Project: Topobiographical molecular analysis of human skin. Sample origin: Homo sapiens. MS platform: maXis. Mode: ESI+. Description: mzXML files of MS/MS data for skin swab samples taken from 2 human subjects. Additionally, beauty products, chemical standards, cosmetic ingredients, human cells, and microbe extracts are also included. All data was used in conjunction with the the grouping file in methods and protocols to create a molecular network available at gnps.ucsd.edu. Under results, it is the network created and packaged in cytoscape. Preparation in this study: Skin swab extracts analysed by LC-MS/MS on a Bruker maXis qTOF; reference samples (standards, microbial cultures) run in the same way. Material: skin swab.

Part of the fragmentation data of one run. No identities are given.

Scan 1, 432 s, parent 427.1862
111.0622 (72)
116.0620 (59)
119.0518 (72)
123.1143 (88)
139.1203 (100)
142.9380 (63)
151.0949 (84)
169.9564 (63)
174.1025 (66)
174.1262 (66)
189.0048 (63)
193.0827 (59)
211.9261 (59)
237.2172 (75)
259.2004 (78)
262.2373 (75)
265.2401 (84)
285.2116 (72)
298.1752 (72)
313.1415 (63)
323.1844 (72)
323.2523 (100)
326.2726 (66)
328.0779 (66)
375.2370 (59)
381.3584 (59)
407.3175 (63)
425.4019 (63)

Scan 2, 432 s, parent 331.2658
95.0851 (16)
105.0326 (16)
109.0990 (10)
123.1154 (12)
125.1304 (5)
149.0582 (73)
150.0635 (8)
151.1450 (5)
221.2231 (7)
239.2345 (45)
240.2387 (13)
257.2447 (9)
313.2722 (100)
314.2744 (25)
315.2751 (6)

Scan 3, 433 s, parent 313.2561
91.0504 (14)
105.0326 (52)
106.0351 (12)
109.0985 (12)
117.0767 (14)
118.0754 (11)
124.1222 (14)
131.0837 (12)
135.0433 (18)
149.0580 (100)
150.0603 (20)
151.1534 (16)
161.0957 (40)
162.0962 (21)
167.1403 (11)
169.0865 (13)
177.0517 (13)
209.1162 (12)
213.0417 (19)
235.2034 (12)
239.2368 (24)
250.1926 (16)
253.2206 (13)
257.2471 (27)
271.2287 (15)
275.2570 (22)
293.1790 (17)
311.1629 (47)

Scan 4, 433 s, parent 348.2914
95.0838 (12)
109.0983 (5)
137.1303 (10)
139.1475 (5)
161.0586 (4)
221.2247 (6)
239.2354 (74)
240.2390 (16)
257.2406 (14)
258.2496 (4)
313.2720 (100)
314.2748 (16)
315.2718 (4)
331.2811 (11)

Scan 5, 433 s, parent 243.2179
95.0836 (52)
97.0663 (33)
97.1009 (32)
101.0591 (52)
102.0625 (50)
103.0729 (65)
107.0843 (35)
111.0780 (36)
117.0907 (90)
121.0622 (68)
121.1009 (49)
123.1133 (60)
125.0947 (100)
131.1030 (49)
134.0964 (28)
135.1160 (66)
144.1122 (36)
146.0567 (32)
149.1281 (48)
153.1271 (55)
160.1038 (30)
171.1311 (47)
181.1623 (30)
185.0540 (30)
206.1918 (33)
207.2087 (49)
241.1572 (86)
241.1994 (35)

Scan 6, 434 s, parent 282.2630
94.0725 (8)
97.1014 (11)
109.0984 (10)
111.0788 (13)
111.1143 (11)
114.0887 (20)
121.1001 (13)
125.1335 (12)
135.1127 (14)
137.1315 (11)
149.1326 (10)
151.1476 (11)
153.1259 (10)
153.1669 (12)
156.1377 (10)
163.1460 (8)
165.1633 (8)
181.1574 (11)
191.1779 (11)
207.2065 (16)
220.2118 (8)
225.2175 (12)
243.2308 (100)
244.2317 (12)
247.2393 (35)
261.2402 (38)
265.2505 (25)
266.2545 (9)

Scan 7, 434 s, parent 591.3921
157.0999 (4)
301.2115 (16)
304.2614 (6)
411.3607 (100)
412.3634 (25)
413.3662 (5)
429.3713 (12)

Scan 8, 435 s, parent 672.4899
105.0334 (19)
133.0831 (19)
149.0588 (15)
163.0746 (36)
177.1096 (28)
201.1492 (13)
213.9568 (14)
239.1470 (14)
266.1635 (12)
287.2768 (13)
309.2832 (15)
312.2096 (12)
329.3006 (27)
330.3082 (12)
332.1451 (19)
333.1423 (12)
343.1523 (36)
387.1064 (12)
421.2047 (13)
459.2823 (15)
479.3914 (21)
635.3229 (18)
651.9933 (12)
655.4977 (100)
656.4969 (24)
657.3091 (15)
657.4902 (21)
670.5465 (14)

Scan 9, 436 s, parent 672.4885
108.9144 (17)
111.1165 (16)
133.0865 (24)
147.1206 (18)
149.0580 (56)
163.0747 (53)
163.1114 (17)
177.1094 (51)
197.2281 (23)
265.1672 (29)
266.1706 (40)
315.1251 (36)
332.1378 (24)
337.0995 (24)
338.3297 (17)
343.1477 (33)
353.2153 (29)
365.1324 (21)
373.3250 (19)
401.2290 (19)
459.2781 (32)
497.3564 (18)
539.2018 (19)
611.4688 (17)
655.4966 (100)
656.4968 (53)
657.5095 (39)
670.3559 (19)

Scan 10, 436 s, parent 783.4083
155.1095 (73)
181.0193 (70)
206.0226 (67)
243.1544 (63)
247.0295 (70)
249.1747 (90)
252.2692 (73)
266.9425 (73)
293.1871 (73)
328.0056 (67)
337.0936 (100)
365.1347 (67)
366.1480 (73)
444.3185 (70)
467.2899 (100)
468.3294 (67)
473.1933 (80)
482.2119 (73)
483.2866 (80)
515.2502 (73)
525.3405 (67)
529.3628 (70)
538.2097 (70)
543.3185 (73)
696.3987 (73)
744.3324 (67)
747.8297 (70)
754.4666 (93)

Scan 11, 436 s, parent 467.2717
116.0512 (70)
141.1631 (73)
151.0019 (67)
157.1241 (79)
177.1588 (58)
179.1064 (64)
193.0771 (61)
197.9922 (82)
220.0307 (67)
237.2216 (64)
255.2302 (64)
293.2415 (67)
311.0654 (79)
317.1223 (67)
326.3083 (79)
369.3062 (58)
402.2292 (58)
403.1762 (100)
404.1858 (58)
405.1704 (91)
416.3143 (58)
453.3107 (52)
465.1681 (67)
465.3292 (55)

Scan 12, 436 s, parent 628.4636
103.0147 (13)
123.1142 (14)
133.0862 (12)
141.1111 (16)
169.0580 (12)
177.1123 (13)
184.1005 (12)
215.1507 (13)
221.1400 (26)
265.1670 (26)
273.1073 (11)
277.1702 (13)
285.2757 (21)
286.2768 (11)
286.3036 (11)
315.1216 (11)
329.3032 (12)
331.2145 (13)
337.0979 (18)
341.1625 (17)
369.9254 (13)
415.2453 (34)
479.3783 (13)
523.4283 (13)
567.4443 (12)
611.4737 (100)
612.4740 (21)
613.4680 (14)
